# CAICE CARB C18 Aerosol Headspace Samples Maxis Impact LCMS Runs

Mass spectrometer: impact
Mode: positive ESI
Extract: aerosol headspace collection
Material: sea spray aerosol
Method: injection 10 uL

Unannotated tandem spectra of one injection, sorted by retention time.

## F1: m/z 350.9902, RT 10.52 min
pico m/z 84.074, int. 3 | pico m/z 90.058, int. 3 | pico m/z 104.992, int. 100 | pico m/z 106.997, int. 11 | pico m/z 118.067, int. 3 | pico m/z 123.006, int. 3 | pico m/z 137.869, int. 3 | pico m/z 184.891, int. 19 | pico m/z 184.985, int. 6 | pico m/z 185.895, int. 8 | pico m/z 186.999, int. 91 | pico m/z 188.002, int. 4 | pico m/z 225.900, int. 3 | pico m/z 269.004, int. 15 | pico m/z 270.032, int. 3 | pico m/z 271.007, int. 4 | pico m/z 303.065, int. 4 | pico m/z 349.086, int. 3

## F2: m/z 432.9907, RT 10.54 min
pico m/z 47.028, int. 3 | pico m/z 47.041, int. 3 | pico m/z 104.994, int. 88 | pico m/z 105.994, int. 4 | pico m/z 123.006, int. 4 | pico m/z 129.994, int. 3 | pico m/z 143.109, int. 3 | pico m/z 145.827, int. 4 | pico m/z 147.083, int. 3 | pico m/z 184.894, int. 7 | pico m/z 186.998, int. 100 | pico m/z 188.004, int. 4 | pico m/z 266.906, int. 4 | pico m/z 269.003, int. 30 | pico m/z 270.007, int. 5 | pico m/z 291.976, int. 3 | pico m/z 430.313, int. 4 | pico m/z 430.339, int. 3

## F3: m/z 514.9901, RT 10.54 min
pico m/z 51.040, int. 2 | pico m/z 104.993, int. 39 | pico m/z 105.994, int. 3 | pico m/z 128.956, int. 3 | pico m/z 139.930, int. 2 | pico m/z 146.046, int. 2 | pico m/z 184.892, int. 13 | pico m/z 186.999, int. 100 | pico m/z 187.998, int. 8 | pico m/z 189.005, int. 3 | pico m/z 266.899, int. 5 | pico m/z 269.005, int. 58 | pico m/z 270.005, int. 8 | pico m/z 271.005, int. 3 | pico m/z 346.787, int. 2 | pico m/z 348.906, int. 3 | pico m/z 433.209, int. 2 | pico m/z 513.413, int. 2

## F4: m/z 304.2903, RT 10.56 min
pico m/z 71.980, int. 7 | pico m/z 91.055, int. 22 | pico m/z 92.060, int. 10 | pico m/z 100.034, int. 6 | pico m/z 138.958, int. 7 | pico m/z 157.924, int. 8 | pico m/z 184.903, int. 10 | pico m/z 188.007, int. 9 | pico m/z 188.869, int. 10 | pico m/z 203.164, int. 12 | pico m/z 211.103, int. 8 | pico m/z 212.048, int. 6 | pico m/z 212.241, int. 100 | pico m/z 213.242, int. 27 | pico m/z 248.181, int. 9 | pico m/z 251.141, int. 8 | pico m/z 274.173, int. 7 | pico m/z 290.192, int. 14

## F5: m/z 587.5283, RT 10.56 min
pico m/z 104.991, int. 75 | pico m/z 175.036, int. 91 | pico m/z 187.003, int. 100 | pico m/z 211.988, int. 37 | pico m/z 254.988, int. 38 | pico m/z 260.010, int. 41 | pico m/z 261.086, int. 51 | pico m/z 263.030, int. 37 | pico m/z 269.009, int. 46 | pico m/z 284.944, int. 37 | pico m/z 294.118, int. 46 | pico m/z 357.133, int. 41 | pico m/z 357.279, int. 41 | pico m/z 362.970, int. 40 | pico m/z 377.737, int. 38 | pico m/z 421.236, int. 37 | pico m/z 504.998, int. 38 | pico m/z 584.326, int. 37

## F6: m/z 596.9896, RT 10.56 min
pico m/z 104.994, int. 30 | pico m/z 129.986, int. 3 | pico m/z 184.891, int. 4 | pico m/z 186.883, int. 2 | pico m/z 186.999, int. 100 | pico m/z 188.003, int. 8 | pico m/z 266.896, int. 7 | pico m/z 269.004, int. 72 | pico m/z 270.010, int. 8 | pico m/z 271.005, int. 3 | pico m/z 284.972, int. 2 | pico m/z 348.896, int. 2 | pico m/z 351.009, int. 5 | pico m/z 430.900, int. 3 | pico m/z 433.013, int. 6 | pico m/z 434.020, int. 3 | pico m/z 519.252, int. 5 | pico m/z 595.385, int. 5

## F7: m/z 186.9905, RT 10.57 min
pico m/z 104.993, int. 100 | pico m/z 105.071, int. 9 | pico m/z 106.002, int. 8 | pico m/z 106.917, int. 9 | pico m/z 119.072, int. 12 | pico m/z 127.100, int. 13 | pico m/z 128.064, int. 11 | pico m/z 130.072, int. 8 | pico m/z 145.085, int. 8 | pico m/z 157.101, int. 9 | pico m/z 159.098, int. 8 | pico m/z 160.116, int. 11 | pico m/z 171.102, int. 9 | pico m/z 172.103, int. 10 | pico m/z 173.124, int. 18 | pico m/z 174.115, int. 16 | pico m/z 184.117, int. 7 | pico m/z 185.113, int. 8

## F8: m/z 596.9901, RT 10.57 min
pico m/z 104.993, int. 30 | pico m/z 168.959, int. 2 | pico m/z 184.890, int. 6 | pico m/z 186.999, int. 100 | pico m/z 187.067, int. 2 | pico m/z 188.003, int. 7 | pico m/z 189.002, int. 2 | pico m/z 266.895, int. 6 | pico m/z 267.906, int. 2 | pico m/z 269.005, int. 98 | pico m/z 270.006, int. 5 | pico m/z 271.004, int. 4 | pico m/z 348.898, int. 6 | pico m/z 351.003, int. 2 | pico m/z 430.909, int. 3 | pico m/z 433.014, int. 5 | pico m/z 512.937, int. 2 | pico m/z 595.395, int. 4

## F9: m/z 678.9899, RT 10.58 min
pico m/z 104.993, int. 12 | pico m/z 184.891, int. 3 | pico m/z 186.999, int. 58 | pico m/z 188.005, int. 3 | pico m/z 228.985, int. 2 | pico m/z 266.898, int. 2 | pico m/z 269.004, int. 100 | pico m/z 270.007, int. 8 | pico m/z 271.005, int. 3 | pico m/z 348.902, int. 5 | pico m/z 351.005, int. 7 | pico m/z 430.903, int. 4 | pico m/z 433.011, int. 12 | pico m/z 434.012, int. 4 | pico m/z 515.017, int. 3 | pico m/z 551.339, int. 3 | pico m/z 607.403, int. 2 | pico m/z 663.461, int. 2

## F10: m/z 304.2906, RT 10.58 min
pico m/z 70.043, int. 5 | pico m/z 91.054, int. 15 | pico m/z 91.904, int. 5 | pico m/z 137.056, int. 5 | pico m/z 138.948, int. 3 | pico m/z 212.241, int. 100 | pico m/z 213.243, int. 16 | pico m/z 213.269, int. 6 | pico m/z 214.244, int. 5 | pico m/z 234.149, int. 4 | pico m/z 269.184, int. 2 | pico m/z 302.246, int. 4

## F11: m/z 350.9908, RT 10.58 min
pico m/z 50.023, int. 2 | pico m/z 50.936, int. 1 | pico m/z 64.949, int. 1 | pico m/z 71.966, int. 2 | pico m/z 84.993, int. 1 | pico m/z 97.899, int. 1 | pico m/z 104.994, int. 100 | pico m/z 105.997, int. 5 | pico m/z 117.849, int. 1 | pico m/z 184.893, int. 5 | pico m/z 184.981, int. 2 | pico m/z 185.895, int. 2 | pico m/z 186.890, int. 1 | pico m/z 186.999, int. 93 | pico m/z 188.000, int. 3 | pico m/z 189.003, int. 2 | pico m/z 269.003, int. 12 | pico m/z 270.002, int. 2

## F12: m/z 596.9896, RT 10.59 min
pico m/z 104.993, int. 23 | pico m/z 105.999, int. 2 | pico m/z 184.894, int. 4 | pico m/z 186.999, int. 100 | pico m/z 188.004, int. 6 | pico m/z 266.896, int. 3 | pico m/z 267.721, int. 1 | pico m/z 269.005, int. 77 | pico m/z 270.007, int. 7 | pico m/z 271.009, int. 2 | pico m/z 348.897, int. 4 | pico m/z 349.902, int. 1 | pico m/z 351.004, int. 4 | pico m/z 433.008, int. 2
